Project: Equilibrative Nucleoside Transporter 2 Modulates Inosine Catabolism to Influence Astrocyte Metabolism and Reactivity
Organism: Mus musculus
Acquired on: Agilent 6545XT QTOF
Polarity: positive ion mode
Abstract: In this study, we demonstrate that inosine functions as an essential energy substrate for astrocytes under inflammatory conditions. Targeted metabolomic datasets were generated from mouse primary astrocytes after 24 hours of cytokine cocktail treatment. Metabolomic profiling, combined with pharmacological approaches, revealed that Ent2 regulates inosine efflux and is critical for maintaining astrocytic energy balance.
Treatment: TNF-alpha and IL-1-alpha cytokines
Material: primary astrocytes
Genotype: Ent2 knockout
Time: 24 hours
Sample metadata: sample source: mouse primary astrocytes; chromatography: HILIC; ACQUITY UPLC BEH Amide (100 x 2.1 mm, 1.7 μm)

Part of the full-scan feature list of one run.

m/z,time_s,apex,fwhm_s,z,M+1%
932.667,202,6.4e2,3,1,79
866.706,202,6.2e2,6,-,-
1000.622,202,5.1e2,2,-,-
140.937,202,4.3e2,15,-,-
814.721,202,4.2e2,5,-,-
911.701,202,3.8e2,2,-,-
882.680,202,3.0e2,2,-,-
912.699,202,6.2e2,5,1,88
981.655,202,5.7e2,2,1,68
434.867,202,4.1e2,19,-,-
1010.675,202,3.8e2,6,1,88
1058.665,203,1.6e3,7,1,32
725.802,203,1.0e3,16,-,-
1256.614,203,7.2e2,6,-,-
1156.642,203,1.4e3,8,1,37
823.779,203,9.8e2,19,-,-
238.913,203,7.7e2,19,-,-
1354.593,203,3.2e2,5,-,-
1138.670,204,2.7e2,6,-,-
728.796,205,1.0e3,18,-,-
1254.619,205,4.2e2,11,-,-
1452.568,205,3.5e2,4,-,-
1108.651,205,3.0e2,3,-,-
826.773,205,1.0e3,17,-,-
433.871,205,2.9e2,3,-,-
825.777,206,6.2e2,16,-,-
1137.673,206,3.6e2,4,-,-
1022.726,206,7.0e2,20,-,-
924.750,207,1.1e3,21,-,-
1120.702,208,5.7e2,21,-,-
1314.655,208,3.2e2,16,-,-
1214.681,209,6.7e2,21,-,-
1118.704,209,1.4e3,19,1,31
1116.706,212,1.4e3,21,1,42
1217.680,212,2.7e2,7,1,116
1166.693,213,3.6e2,17,1,90
1216.681,215,7.9e2,19,-,-
1215.681,218,3.8e2,18,-,-
207.988,219,2.8e2,3,-,-
1412.633,220,3.6e2,17,-,-
1102.730,225,3.4e2,3,-,-
710.824,226,8.8e2,4,-,-
906.777,226,7.7e2,4,-,-
1002.754,226,7.1e2,4,-,-
1004.753,226,5.3e2,4,-,-
1200.705,226,3.3e2,2,-,-
904.779,226,1.1e3,4,-,-
808.800,226,9.3e2,4,-,-
416.894,227,8.7e2,4,-,-
614.846,227,3.1e2,2,-,-
790.827,227,1.5e3,2,-,-
692.852,227,1.4e3,2,-,-
498.897,227,1.2e3,2,-,-
792.827,227,7.6e2,2,-,-
694.850,227,7.2e2,1,-,-
220.941,228,1.6e3,2,-,-
302.944,228,1.4e3,2,-,-
972.941,228,1.1e3,1,-,-
956.967,229,1.5e3,2,-,-
1038.968,229,8.4e2,2,-,-
1120.971,229,8.0e2,2,-,-
981.993,230,3.9e2,2,-,-
1171.027,231,9.1e2,3,-,-
933.007,231,5.2e2,2,-,-
966.020,231,4.0e2,2,-,-
1089.024,231,1.4e3,3,-,-
1104.998,231,9.5e2,4,-,-
1187.001,231,7.5e2,3,-,-
974.008,231,4.3e2,2,-,-
1022.996,232,1.4e3,4,1,29
866.977,232,1.1e3,2,-,-
948.980,232,9.6e2,4,-,-
1112.984,232,4.2e2,2,-,-
1030.982,232,4.2e2,3,-,-
800.949,232,1.5e3,2,-,-
964.954,232,1.1e3,2,-,-
882.951,232,9.5e2,2,-,-
972.940,232,8.4e2,2,-,-
726.933,233,1.4e3,3,-,-
734.920,233,1.3e3,3,-,-
808.935,233,1.3e3,2,-,-
644.931,233,1.2e3,3,-,-
816.922,233,9.9e2,2,-,-
898.925,233,9.1e2,2,-,-
890.937,233,8.2e2,2,-,-
824.910,233,7.8e2,2,-,-
914.898,233,7.4e2,2,-,-
374.962,233,6.1e2,2,-,-
204.967,233,4.3e2,3,-,-
472.938,233,1.5e3,3,-,-
652.917,233,1.4e3,2,-,-
578.902,233,9.5e2,3,-,-
750.893,233,9.5e2,2,-,-
742.906,233,9.2e2,3,-,-
390.936,233,7.7e2,3,-,-
758.880,233,7.7e2,2,-,-
832.895,233,6.0e2,2,-,-
466.950,233,5.6e2,3,-,-
766.867,233,5.4e2,2,-,-
922.884,233,5.0e2,2,-,-
938.858,233,4.4e2,2,-,-
482.923,233,3.2e2,3,-,-
488.912,234,1.4e3,3,-,-
586.889,234,1.1e3,4,-,-
398.922,234,9.5e2,3,-,-
496.899,234,9.3e2,4,-,-
668.891,234,8.8e2,3,-,-
660.905,234,7.9e2,3,-,-
220.941,234,7.7e2,3,-,-
676.877,234,7.1e2,3,-,-
528.903,234,5.5e2,3,-,-
406.908,234,5.5e2,4,-,-
430.927,234,5.4e2,2,-,-
318.917,234,5.1e2,3,-,-
684.865,234,4.8e2,3,-,-
774.854,234,4.7e2,2,-,-
708.826,234,4.3e2,2,-,-
856.857,234,4.2e2,2,-,-
78.956,234,1.6e3,5,-,-
146.926,234,1.0e3,5,-,-
594.876,234,7.4e2,3,-,-
602.862,234,7.2e2,3,-,-
512.873,234,6.1e2,3,-,-
692.852,234,5.1e2,3,-,-
84.964,234,4.5e2,4,-,-
203.971,234,3.6e2,3,-,-
258.934,234,3.3e2,2,-,-
332.894,235,1.2e3,4,-,-
234.917,235,1.2e3,4,-,-
340.880,235,1.1e3,5,-,-
504.885,235,9.1e2,3,-,-
414.896,235,7.7e2,3,-,-
266.922,235,6.5e2,4,-,-
326.905,235,6.1e2,4,-,-
610.849,235,5.7e2,3,-,-
626.823,235,4.2e2,3,-,-
544.878,235,4.1e2,3,-,-
242.961,235,3.9e2,3,-,-
520.860,235,3.8e2,2,-,-
618.835,235,3.7e2,3,-,-
422.883,235,3.4e2,3,-,-
348.868,235,1.1e3,5,-,-
528.847,235,6.0e2,4,-,-
430.870,235,6.0e2,4,-,-
282.896,235,5.5e2,4,-,-
446.901,235,5.0e2,3,-,-
486.837,235,4.4e2,3,-,-
364.898,235,3.3e2,2,-,-
446.845,236,5.4e2,5,-,-
96.928,236,4.8e2,9,-,-
462.875,236,4.7e2,5,-,-
544.820,236,4.4e2,3,-,-
375.097,236,3.8e2,2,-,-
290.883,236,3.5e2,2,-,-
364.842,236,9.8e2,5,-,-
422.104,236,7.8e2,3,-,-
404.833,236,3.7e2,4,-,-
372.828,236,3.6e2,5,-,-
250.891,237,4.8e2,6,-,-
462.818,237,3.4e2,4,-,-
298.870,237,2.8e2,4,-,-
266.865,237,8.0e2,9,-,-
380.815,238,5.2e2,6,-,-
306.857,238,5.9e2,7,-,-
388.802,239,4.1e2,9,-,-
282.839,240,8.6e2,13,-,-
322.831,240,8.1e2,9,-,-
227.186,240,6.9e2,54,-,-
228.995,240,4.4e2,6,-,-
260.944,240,3.6e2,3,-,-
244.969,241,8.9e2,7,-,-
366.907,241,4.0e2,5,-,-
404.776,242,6.8e2,12,-,-
102.055,243,4.1e2,5,-,-
56.049,243,4.1e2,6,-,-
194.117,243,2.8e2,3,-,-
261.174,243,2.5e2,4,-,-
385.127,243,8.4e2,3,-,-
338.805,243,7.2e2,12,-,-
420.750,243,7.1e2,10,-,-
98.975,243,4.9e2,6,-,-
93.070,243,3.3e2,5,-,-
101.060,244,9.3e2,7,-,-
86.060,244,9.1e2,3,-,-
136.062,244,4.2e2,2,-,-
132.076,244,3.8e2,2,-,-
83.060,244,3.1e2,4,-,-
140.126,244,4.2e2,6,-,-
286.212,245,3.3e2,6,-,-
460.742,245,3.1e2,4,-,-
252.904,247,7.9e2,6,-,-
126.004,247,5.2e2,4,-,-
352.859,248,3.5e2,3,-,-
561.153,248,6.9e2,4,-,-
198.974,248,4.4e2,4,-,-
575.149,248,4.2e2,3,-,-
80.974,249,6.6e2,7,-,-
71.073,249,5.3e2,7,-,-
545.179,249,5.0e2,4,-,-
657.140,249,4.5e2,3,-,-
262.988,249,2.7e2,3,-,-
199.036,249,1.3e3,6,-,-
523.198,249,1.3e3,5,-,-
283.109,249,1.2e3,6,-,-
240.099,249,6.5e2,7,-,-
207.206,249,6.2e2,4,-,-
268.877,249,4.7e2,5,-,-
258.974,249,3.5e2,4,-,-
439.985,249,2.9e2,4,-,-
356.003,249,2.8e2,2,-,-
361.087,250,7.9e2,7,-,-
404.130,250,1.2e3,7,-,-
384.064,250,1.2e3,5,-,-
399.042,250,9.4e2,7,-,-
426.111,250,6.4e2,5,-,-
441.089,250,5.0e2,7,-,-
321.066,250,4.5e2,6,-,-
306.088,251,6.4e2,6,-,-
386.119,251,5.3e2,7,-,-
448.074,251,1.2e3,3,-,-
432.099,251,4.8e2,3,-,-
464.047,251,3.7e2,3,-,-
184.938,251,3.1e2,2,-,-
403.134,251,2.4e2,5,-,-
228.926,252,9.0e2,4,-,-
244.901,252,7.3e2,3,-,-
165.054,252,3.1e2,4,-,-
102.091,252,5.6e2,4,-,-
100.075,253,5.7e2,9,-,-
385.126,253,3.7e2,2,-,-
375.097,253,3.2e2,2,-,-
276.191,253,1.1e3,4,-,-
261.053,253,5.7e2,3,-,-
255.218,253,2.9e2,8,-,-
123.081,253,2.8e2,4,-,-
225.131,253,2.4e2,3,-,-
169.133,254,7.9e2,19,-,-
172.181,255,8.6e2,58,-,-
560.089,255,7.8e2,4,-,-
268.878,255,2.8e2,3,-,-
140.126,255,6.4e2,76,-,-
124.087,255,5.7e2,33,-,-
156.077,255,4.7e2,9,-,-
269.233,256,1.5e3,16,1,20
195.003,256,1.0e3,6,-,-
253.202,256,4.9e2,14,-,-
156.149,256,3.5e2,4,-,-
291.974,256,1.3e3,6,-,-
276.000,256,8.1e2,6,-,-
238.044,256,5.4e2,5,-,-
99.081,256,4.2e2,9,-,-
330.231,256,3.5e2,4,-,-
113.071,256,3.2e2,2,-,-
463.316,256,2.8e2,4,-,-
254.018,257,4.2e2,4,-,-
82.998,257,3.6e2,19,-,-
332.145,257,3.0e2,3,-,-
298.813,257,9.4e2,16,-,-
236.175,257,5.6e2,14,-,-
556.216,257,3.9e2,5,-,-
322.105,258,6.3e2,3,-,-
176.037,258,4.0e2,2,-,-
222.113,258,3.7e2,6,-,-
165.054,258,3.1e2,10,-,-
116.106,258,2.9e2,4,-,-
95.060,259,5.1e2,14,-,-
184.180,259,4.0e2,6,-,-
322.830,259,3.5e2,10,-,-
199.199,259,3.0e2,3,-,-
436.724,259,5.2e2,14,-,-
161.128,259,4.6e2,3,-,-
97.065,259,3.4e2,3,-,-
108.080,260,3.2e2,9,-,-
405.208,261,1.1e3,6,-,-
354.778,261,7.7e2,15,-,-
588.188,261,4.8e2,5,-,-
314.786,261,4.8e2,14,-,-
404.776,261,3.8e2,14,-,-
300.811,261,2.8e2,7,-,-
370.752,261,3.3e2,10,-,-
330.231,262,3.0e2,2,-,-
476.715,262,2.5e2,4,-,-
186.196,262,4.6e2,65,-,-
75.092,262,2.8e2,5,-,-
381.078,265,6.9e2,5,-,-
156.077,265,3.6e2,4,-,-
99.099,266,7.4e2,64,-,-
204.225,267,4.0e2,16,-,-
222.113,267,3.7e2,5,-,-
215.138,267,6.5e2,7,-,-
290.134,268,5.0e2,3,-,-
99.044,268,3.1e2,3,-,-
260.069,268,9.9e2,3,-,-
348.067,268,3.8e2,2,-,-
108.080,268,3.8e2,5,-,-
481.021,269,1.0e3,4,-,-
225.207,269,5.9e2,12,-,-
149.024,269,2.7e2,3,-,-
496.995,269,9.7e2,4,-,-
292.041,269,7.5e2,4,-,-
358.052,269,4.1e2,3,-,-
429.238,269,3.8e2,6,-,-
262.128,270,1.4e3,4,-,-
534.951,270,5.9e2,4,-,-
518.976,270,5.8e2,4,-,-
184.073,270,3.6e2,3,-,-
280.092,270,3.4e2,5,-,-
452.943,271,6.3e2,3,-,-
131.033,271,5.0e2,3,-,-
446.935,271,1.1e3,3,-,-
296.116,271,8.8e2,5,-,-
468.918,271,8.1e2,4,-,-
263.925,271,5.2e2,4,-,-
192.024,271,3.9e2,3,-,-
247.952,271,2.8e2,4,-,-
430.962,272,1.3e3,4,-,-
207.997,272,1.3e3,3,-,-
241.129,272,1.2e3,5,-,-
229.979,272,1.0e3,4,-,-
414.988,272,7.9e2,3,-,-
186.016,272,5.1e2,2,-,-
57.034,272,5.0e2,3,-,-
113.023,272,5.0e2,3,-,-
637.951,272,4.9e2,3,-,-
653.924,272,4.5e2,3,-,-
156.077,272,3.2e2,3,-,-
437.302,272,2.9e2,5,-,-
375.097,272,5.9e2,8,-,-
484.891,272,4.4e2,3,-,-
109.076,272,3.7e2,7,-,-
675.907,272,3.4e2,2,-,-
463.316,273,3.3e2,8,-,-
213.207,273,3.0e2,3,-,-
129.102,273,8.5e2,9,-,-
77.038,273,3.4e2,11,-,-
99.044,274,3.1e2,4,-,-
111.079,274,2.7e2,4,-,-
298.813,275,5.2e2,3,-,-
201.102,275,2.9e2,4,-,-
108.080,275,4.4e2,4,-,-
162.899,276,3.4e2,2,-,-
82.998,276,4.4e2,34,-,-
79.054,277,2.6e2,5,-,-
440.887,277,4.9e2,3,-,-
347.084,278,1.2e3,4,-,-
209.956,278,8.6e2,4,-,-
74.024,278,7.3e2,3,-,-
402.930,278,5.9e2,3,-,-
249.910,278,4.9e2,3,-,-
386.956,278,4.0e2,2,-,-
424.912,278,3.9e2,2,-,-
215.964,278,8.5e2,4,-,-
88.039,278,6.5e2,4,-,-
418.904,278,4.6e2,2,-,-
348.071,279,3.9e2,2,-,-
100.075,279,6.2e2,12,-,-
125.071,279,4.5e2,16,-,-
143.154,280,7.6e2,65,-,-
82.914,281,4.7e2,74,-,-
122.071,281,4.3e2,2,-,-
123.054,281,2.9e2,6,-,-
181.109,281,1.1e3,5,-,-
245.113,281,9.4e2,4,-,-
198.087,281,5.0e2,5,-,-
81.913,281,4.7e2,93,-,-
109.075,281,3.1e2,4,-,-
83.060,282,1.0e3,61,-,-
70.065,282,9.9e2,50,-,-
210.086,282,8.3e2,5,-,-
162.076,282,6.0e2,4,-,-
95.060,282,5.8e2,12,-,-
159.149,282,4.3e2,9,-,-
99.044,282,3.7e2,8,-,-
149.024,282,3.5e2,14,-,-
303.024,282,3.5e2,3,-,-
83.050,282,3.2e2,9,-,-
82.065,283,1.5e3,74,-,-
55.054,283,7.1e2,53,-,-
199.199,283,2.8e2,4,-,-
96.080,284,1.2e3,64,-,-
128.126,284,8.0e2,57,-,-
156.102,285,1.5e3,5,-,-
436.724,285,4.9e2,6,-,-
213.207,285,4.0e2,26,-,-
204.225,285,3.7e2,19,-,-
75.092,285,3.0e2,3,-,-
167.107,286,3.4e2,13,-,-
178.873,286,9.4e2,25,-,-
102.056,286,4.6e2,3,-,-
314.786,286,2.8e2,5,-,-
120.065,287,7.1e2,3,-,-
249.108,287,6.7e2,3,-,-
103.955,287,4.7e2,15,-,-
93.070,288,6.3e2,94,-,-
91.054,288,4.4e2,15,-,-
130.050,288,3.8e2,10,-,-
56.049,288,3.7e2,5,-,-
121.101,288,3.6e2,5,-,-
90.054,288,2.3e2,5,-,-
463.958,289,9.2e2,3,-,-
